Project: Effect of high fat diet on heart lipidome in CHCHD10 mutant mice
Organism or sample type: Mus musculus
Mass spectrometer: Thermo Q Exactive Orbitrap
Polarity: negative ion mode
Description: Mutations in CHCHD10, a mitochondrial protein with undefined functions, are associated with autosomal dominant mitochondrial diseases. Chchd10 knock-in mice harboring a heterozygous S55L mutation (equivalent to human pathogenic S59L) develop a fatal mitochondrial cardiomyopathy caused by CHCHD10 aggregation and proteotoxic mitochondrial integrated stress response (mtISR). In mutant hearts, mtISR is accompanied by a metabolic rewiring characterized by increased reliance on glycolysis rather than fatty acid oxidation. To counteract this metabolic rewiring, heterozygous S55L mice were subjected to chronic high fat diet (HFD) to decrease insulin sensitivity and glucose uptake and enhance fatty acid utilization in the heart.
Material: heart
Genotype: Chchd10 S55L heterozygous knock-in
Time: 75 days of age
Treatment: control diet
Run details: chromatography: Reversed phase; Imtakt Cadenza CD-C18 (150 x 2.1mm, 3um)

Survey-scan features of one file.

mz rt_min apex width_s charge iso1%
751.264 5.38 8.7e4 8 1 67
1107.663 5.38 8.3e4 9 1 73
1135.633 5.38 7.7e4 6 1 64
1111.599 5.38 7.6e4 8 1 64
309.171 5.38 5.7e4 34 - -
221.155 5.38 5.2e4 33 - -
714.257 5.38 5.0e4 7 - -
651.362 5.38 4.8e4 6 - -
846.236 5.40 4.8e4 10 - -
1019.611 5.42 3.0e5 6 1 61
654.342 5.42 1.0e5 6 1 31
1087.598 5.42 8.2e4 5 1 51
433.236 5.42 5.4e4 8 - -
1104.586 5.42 5.3e4 5 - -
682.334 5.42 5.1e4 6 - -
585.257 5.44 2.3e5 7 1 33
630.237 5.44 1.0e5 8 1 36
584.239 5.44 8.4e4 7 - -
1001.563 5.44 7.1e4 6 - -
616.326 5.44 5.7e4 7 1 35
235.926 5.44 4.8e4 75 - -
450.263 5.46 4.7e5 8 1 26
636.254 5.46 1.3e5 8 1 41
598.256 5.46 9.7e4 7 - -
620.237 5.46 7.1e4 7 - -
596.334 5.46 7.1e4 6 1 44
485.267 5.46 6.4e4 7 - -
620.261 5.46 6.3e4 7 - -
558.237 5.46 6.0e4 7 - -
698.224 5.46 5.0e4 7 1 46
1023.546 5.46 4.2e4 9 - -
367.216 5.48 7.8e4 8 - -
665.291 5.49 8.0e4 9 - -
653.302 5.51 4.7e5 8 1 42
267.196 5.51 4.7e4 9 - -
656.268 5.51 4.2e4 7 - -
534.237 5.53 8.9e4 8 1 32
1080.587 5.53 5.8e4 5 - -
680.241 5.53 5.4e4 8 1 62
846.237 5.53 4.2e4 6 - -
995.611 5.55 3.9e5 6 1 58
561.256 5.55 2.6e5 8 1 33
1083.663 5.55 2.3e5 6 1 60
639.277 5.55 1.9e5 8 1 21
387.215 5.55 1.8e5 7 1 33
567.339 5.55 1.6e5 7 - -
612.253 5.55 1.6e5 8 1 33
574.255 5.55 1.2e5 7 1 24
838.560 5.55 1.1e5 6 1 54
1090.621 5.55 9.7e4 5 1 50
560.239 5.55 8.9e4 8 - -
596.237 5.55 8.7e4 7 - -
953.565 5.55 8.2e4 6 1 49
690.276 5.55 7.3e4 11 - -
707.264 5.55 6.7e4 9 - -
236.105 5.55 6.1e4 45 - -
975.545 5.55 5.5e4 6 - -
830.264 5.55 5.2e4 8 - -
674.223 5.55 5.1e4 7 1 27
1131.585 5.55 5.0e4 5 - -
650.312 5.55 4.9e4 9 - -
576.203 5.55 4.2e4 8 - -
207.139 5.55 4.2e4 54 - -
301.217 5.57 1.2e5 6 - -
606.236 5.57 1.1e5 7 1 32
1151.651 5.57 9.8e4 7 1 67
1063.598 5.57 8.4e4 6 1 77
717.296 5.57 8.2e4 9 - -
415.226 5.57 6.0e4 8 - -
977.564 5.57 5.6e4 8 1 63
594.282 5.57 4.5e4 8 - -
483.273 5.59 3.9e5 7 1 25
630.342 5.59 1.4e5 6 - -
496.268 5.59 1.2e5 8 1 19
622.287 5.59 1.1e5 9 - -
461.267 5.59 8.5e4 6 1 29
858.532 5.59 6.7e4 9 1 58
628.227 5.59 5.5e4 7 - -
411.242 5.59 5.1e4 11 - -
552.331 5.61 5.6e4 7 - -
528.273 5.63 3.4e5 7 1 36
526.315 5.63 1.2e5 8 1 28
362.237 5.67 1.8e5 7 1 21
407.187 5.67 1.6e5 19 1 22
424.178 5.67 1.3e5 19 1 23
559.304 5.67 1.2e5 6 1 27
726.322 5.67 6.9e4 7 1 47
530.325 5.67 5.6e4 7 - -
475.175 5.67 4.7e4 18 - -
658.335 5.69 2.1e5 7 1 34
801.985 5.69 2.1e5 6 1 15
665.292 5.69 1.8e5 8 1 32
580.317 5.69 5.6e4 7 - -
675.327 5.69 5.3e4 5 - -
396.146 5.69 4.8e4 29 - -
733.279 5.69 4.8e4 11 1 46
604.318 5.69 4.2e4 5 - -
682.334 5.71 1.1e5 8 1 43
784.995 5.71 7.2e4 6 - -
631.340 5.71 5.5e4 14 - -
682.284 5.71 5.1e4 8 - -
674.331 5.71 4.3e4 7 - -
522.284 5.73 1.0e5 11 1 36
577.276 5.75 3.6e5 7 1 30
594.266 5.75 1.4e5 7 1 31
645.264 5.75 1.2e5 7 1 24
640.362 5.75 1.1e5 7 1 34
504.274 5.75 9.1e4 6 1 31
629.247 5.75 8.5e4 7 1 26
337.206 5.75 6.7e4 7 - -
643.320 5.75 5.4e4 11 1 29
639.247 5.75 4.7e4 8 1 52
554.286 5.77 8.9e4 7 - -
321.244 5.77 6.4e4 7 1 24
568.249 5.79 4.9e4 7 1 40
559.375 5.79 4.4e4 7 - -
619.249 5.79 4.3e4 6 - -
551.261 5.81 1.3e5 7 1 26
250.145 5.81 9.3e4 11 1 19
802.562 5.81 7.0e4 5 - -
417.211 5.81 4.7e4 22 1 35
552.331 5.81 4.6e4 11 1 37
388.253 5.83 1.3e5 8 1 23
623.320 5.85 8.6e4 18 - -
502.295 5.87 5.1e5 8 1 30
570.282 5.87 6.5e4 7 - -
255.233 5.87 5.9e4 8 1 13
243.197 5.87 4.7e4 7 - -
594.283 5.89 2.4e5 7 1 31
611.273 5.89 9.0e4 7 1 37
662.271 5.89 7.7e4 7 1 33
656.253 5.89 4.2e4 7 - -
480.310 5.93 1.2e5 8 1 25
530.302 5.93 1.0e5 8 1 26
592.304 5.93 7.9e4 7 1 36
535.305 5.93 6.0e4 8 1 24
558.325 5.93 5.7e4 7 - -
624.293 5.93 4.4e4 7 - -
670.289 5.93 4.3e4 8 - -
608.319 5.95 3.6e5 7 1 29
676.306 5.95 1.1e5 8 1 31
473.283 5.97 2.9e5 8 1 29
489.278 5.99 1.2e5 8 1 31
616.363 6.01 3.9e5 8 1 35
470.349 6.01 6.3e4 8 1 31
684.351 6.01 4.8e4 8 1 31
281.249 6.03 1.1e5 11 1 21
585.305 6.05 3.2e5 8 1 31
554.288 6.05 1.4e5 8 1 43
624.306 6.07 1.3e5 5 - -
590.381 6.07 7.5e4 7 - -
787.299 6.07 6.2e4 6 - -
409.236 6.07 6.0e4 9 - -
709.365 6.07 4.4e4 6 - -
1047.642 6.07 4.3e4 4 - -
703.295 6.07 4.2e4 6 - -
513.368 6.07 4.2e4 6 - -
556.317 6.09 5.1e5 7 - -
702.321 6.09 5.0e5 7 1 34
1087.694 6.09 3.7e5 6 1 66
618.318 6.09 3.6e5 6 1 40
651.326 6.09 2.2e5 7 1 33
696.304 6.09 2.0e5 6 1 31
650.308 6.09 1.8e5 8 - -
1155.681 6.09 1.7e5 6 1 56
686.305 6.09 1.5e5 6 1 32
770.308 6.09 1.5e5 7 - -
764.292 6.09 1.3e5 7 - -
718.295 6.09 1.2e5 7 - -
719.312 6.09 1.1e5 6 - -
712.277 6.09 9.7e4 8 - -
780.265 6.09 8.2e4 5 - -
1223.668 6.09 7.2e4 5 - -
786.282 6.09 7.1e4 4 - -
299.259 6.09 7.1e4 11 - -
832.280 6.09 6.7e4 6 1 65
711.272 6.09 6.3e4 8 - -
692.293 6.09 6.1e4 5 - -
779.259 6.09 5.7e4 6 - -
754.293 6.09 5.5e4 6 - -
838.297 6.09 4.5e4 5 - -
1077.665 6.09 4.5e4 6 - -
782.264 6.09 4.5e4 5 - -
641.295 6.09 4.3e4 6 - -
680.325 6.11 6.2e4 6 - -
649.336 6.11 5.5e4 6 - -
610.373 6.11 5.3e4 6 - -
460.283 6.13 4.6e5 7 1 27
1078.670 6.13 1.4e5 8 1 60
1197.655 6.13 1.2e5 8 1 40
714.277 6.13 1.2e5 6 1 52
834.532 6.13 9.6e4 10 1 65
1146.653 6.13 8.9e4 9 1 77
1113.648 6.13 7.3e4 5 - -
1214.638 6.13 6.8e4 10 - -
1065.995 6.13 5.8e4 10 - -
734.263 6.13 4.9e4 10 - -
437.267 6.13 4.8e4 16 - -
1129.665 6.15 3.7e5 6 1 59
598.289 6.15 2.5e5 9 - -
1557.008 6.15 1.8e5 5 1 66
688.261 6.15 1.6e5 9 1 50
1087.633 6.15 1.3e5 6 1 51
681.410 6.15 8.3e4 9 - -
690.005 6.15 7.7e4 13 - -
1191.636 6.15 6.4e4 7 - -
727.265 6.15 6.0e4 7 - -
670.288 6.17 4.0e5 8 1 40
692.996 6.17 3.8e5 43 - -
625.310 6.17 3.6e5 10 1 29
1052.654 6.17 2.9e5 8 1 82
1171.638 6.17 2.5e5 6 1 56
1530.993 6.17 2.0e5 5 1 83
686.259 6.17 1.5e5 9 - -
1025.634 6.17 1.5e5 8 1 58
692.279 6.17 1.4e5 8 - -
1119.628 6.17 1.4e5 7 - -
666.276 6.17 1.0e5 8 - -
806.264 6.17 9.2e4 8 - -
654.311 6.17 8.9e4 7 - -
1093.621 6.17 8.3e4 6 - -
584.358 6.17 8.0e4 7 - -
255.232 6.17 8.0e4 6 - -
539.992 6.17 7.6e4 6 - -
1187.611 6.17 7.2e4 6 - -
481.257 6.17 6.8e4 6 - -
708.244 6.17 6.6e4 8 - -
822.235 6.17 5.4e4 5 - -
624.291 6.19 4.0e5 8 - -
660.290 6.19 2.1e5 8 1 28
738.277 6.19 2.0e5 9 1 42
1120.638 6.19 1.9e5 8 1 42
685.254 6.19 1.4e5 9 - -
1165.620 6.19 1.3e5 6 - -
1155.620 6.19 1.1e5 6 - -
1188.625 6.19 9.7e4 6 - -
728.276 6.19 9.3e4 6 1 61
1233.606 6.19 8.1e4 5 - -
540.005 6.19 8.1e4 7 - -
584.320 6.19 7.6e4 6 - -
754.249 6.19 7.2e4 6 - -
677.280 6.19 6.4e4 8 - -
627.364 6.19 6.2e4 8 - -
1110.612 6.19 5.9e4 6 - -
806.501 6.19 5.6e4 8 - -
683.266 6.19 5.4e4 9 - -
744.293 6.21 1.8e5 9 1 41
693.296 6.21 1.3e5 10 - -
820.517 6.21 9.2e4 8 - -
753.242 6.21 8.2e4 7 - -
600.287 6.21 7.9e4 9 - -
760.266 6.21 7.4e4 7 - -
540.664 6.21 7.2e4 8 - -
599.293 6.21 5.9e4 6 - -
640.256 6.21 5.5e4 7 - -
812.282 6.21 4.5e4 9 - -
456.311 6.21 4.3e4 5 - -
269.212 6.23 7.3e4 7 - -
1136.709 6.24 2.0e5 6 1 58
1085.713 6.24 1.2e5 7 1 70
1204.697 6.24 1.1e5 6 - -
417.241 6.24 5.5e4 6 - -
1153.697 6.26 8.3e4 6 - -
1058.694 6.26 6.2e4 6 - -
714.470 6.26 5.1e4 6 - -
321.210 6.26 4.9e4 6 - -
309.170 6.26 4.4e4 6 - -
709.365 6.28 4.5e5 9 1 31
484.331 6.28 2.5e5 7 - -
658.369 6.28 2.3e5 9 1 36
703.349 6.28 2.3e5 8 1 37
1169.769 6.28 2.1e5 6 1 61
657.351 6.28 2.0e5 9 - -
631.349 6.28 1.7e5 9 1 33
693.348 6.28 1.4e5 8 1 32
1118.772 6.28 1.4e5 6 1 57
725.340 6.28 1.3e5 7 - -
640.371 6.28 1.2e5 9 - -
1100.775 6.28 9.1e4 6 - -
726.355 6.28 9.1e4 10 - -
718.317 6.28 8.8e4 7 - -
571.377 6.28 7.1e4 7 - -
1166.990 6.28 5.9e4 6 - -
288.292 6.28 5.8e4 8 - -
793.327 6.28 4.6e4 7 - -
1094.738 6.30 5.1e5 7 1 47
592.362 6.30 4.9e5 8 1 32
625.362 6.30 3.4e5 9 1 34
1006.685 6.30 2.2e5 7 1 48
1013.730 6.30 1.9e5 7 1 60
1162.725 6.30 1.9e5 7 1 62
584.339 6.30 1.5e5 10 - -
777.352 6.30 1.2e5 9 - -
1237.756 6.30 1.1e5 5 - -
721.320 6.30 1.1e5 9 1 59
771.337 6.30 9.8e4 9 1 50
512.363 6.30 8.0e4 6 - -
699.337 6.30 8.0e4 10 - -
1111.730 6.30 7.7e4 6 - -
463.283 6.30 7.7e4 6 - -
589.374 6.30 7.3e4 9 - -
554.329 6.30 7.0e4 6 - -
770.308 6.30 6.5e4 12 - -
562.354 6.30 6.2e4 3 - -
764.292 6.30 5.5e4 10 - -
294.179 6.30 4.7e4 12 - -
271.046 6.30 4.6e4 7 - -
689.004 6.30 4.5e4 8 - -
696.304 6.32 1.0e5 8 - -
558.315 6.32 8.5e4 6 - -
999.643 6.32 8.2e4 7 - -
719.316 6.32 8.1e4 10 - -
1074.673 6.32 7.2e4 6 - -
1155.681 6.32 6.5e4 7 - -
566.392 6.32 6.4e4 8 - -
695.996 6.32 6.3e4 12 - -
687.371 6.32 5.9e4 8 - -
281.248 6.32 5.7e4 7 - -
1084.708 6.32 5.4e4 5 - -
761.336 6.32 5.1e4 10 - -
1230.712 6.32 5.0e4 5 - -
703.323 6.32 4.5e4 8 - -
1087.693 6.34 1.1e5 8 - -
624.306 6.34 7.6e4 8 - -
566.300 6.34 7.3e4 8 - -
650.949 6.34 6.2e4 13 - -
980.670 6.36 5.3e5 7 1 53
973.626 6.36 3.0e5 6 1 56
1048.658 6.36 1.3e5 7 1 52
1041.614 6.36 9.0e4 7 - -
931.580 6.36 7.0e4 13 1 63
1116.645 6.36 7.0e4 6 1 55
1065.646 6.36 6.3e4 7 - -
1058.603 6.36 4.3e4 5 - -
537.256 6.38 5.5e5 8 1 23
905.564 6.38 3.1e5 6 1 58
927.546 6.38 2.6e5 6 1 45
582.236 6.38 1.8e5 8 1 30
550.256 6.38 1.7e5 8 1 26
510.237 6.38 1.6e5 7 1 24
947.611 6.38 1.1e5 8 1 60
553.230 6.38 7.7e4 7 - -
604.227 6.38 7.5e4 7 - -
255.232 6.38 7.4e4 9 - -
552.203 6.38 6.2e4 8 - -
588.253 6.40 3.9e5 7 1 28
572.237 6.40 1.5e5 7 1 20
536.238 6.40 1.4e5 7 - -
656.241 6.40 1.1e5 7 1 37
605.245 6.40 9.3e4 8 1 31
650.224 6.40 9.2e4 7 - -
578.224 6.40 5.9e4 7 - -
593.207 6.40 5.7e4 7 1 49
600.209 6.40 5.1e4 6 - -
640.225 6.40 4.8e4 6 - -
713.351 6.40 4.7e4 6 - -
718.212 6.40 4.6e4 6 - -
995.534 6.40 4.6e4 5 - -
556.303 6.42 8.5e4 5 - -
672.214 6.42 6.4e4 7 - -
608.357 6.46 2.5e5 8 1 31
960.605 6.46 1.7e5 6 1 47
295.228 6.46 1.4e5 8 1 19
582.341 6.46 6.4e4 8 - -
938.624 6.48 2.8e5 7 1 56
673.284 6.48 7.6e4 9 - -
706.291 6.48 5.6e4 6 - -
654.278 6.48 4.7e4 6 - -
655.250 6.48 4.6e4 7 - -
257.114 6.48 4.5e4 26 - -
559.271 6.48 4.2e4 8 - -
489.277 6.50 3.8e5 7 1 29
615.295 6.50 3.7e5 7 1 34
401.086 6.50 2.7e5 8 1 28
543.296 6.50 2.6e5 8 1 25
605.297 6.50 2.2e5 9 1 31
689.300 6.50 1.7e5 9 1 36
638.304 6.50 1.5e5 9 1 20
393.241 6.50 1.5e5 9 1 26
611.284 6.50 1.1e5 8 - -
630.262 6.50 1.0e5 8 - -
992.660 6.50 9.5e4 5 - -
1078.641 6.50 8.5e4 6 1 55
633.268 6.50 8.3e4 6 - -
288.292 6.50 8.2e4 7 - -
653.251 6.50 7.8e4 7 - -
705.274 6.50 6.7e4 9 - -
664.420 6.50 5.1e4 8 - -
655.293 6.50 4.5e4 8 - -
1129.638 6.50 4.5e4 7 - -
447.092 6.52 4.2e5 7 1 27
583.315 6.52 3.9e5 8 1 27
569.297 6.52 1.9e5 11 - -
1006.686 6.52 1.8e5 8 1 53
552.318 6.52 1.7e5 9 - -
1061.652 6.52 1.6e5 6 1 56
626.265 6.52 1.5e5 7 1 39
970.676 6.52 1.5e5 7 - -
637.286 6.52 1.4e5 8 - -
1013.729 6.52 1.4e5 7 1 59
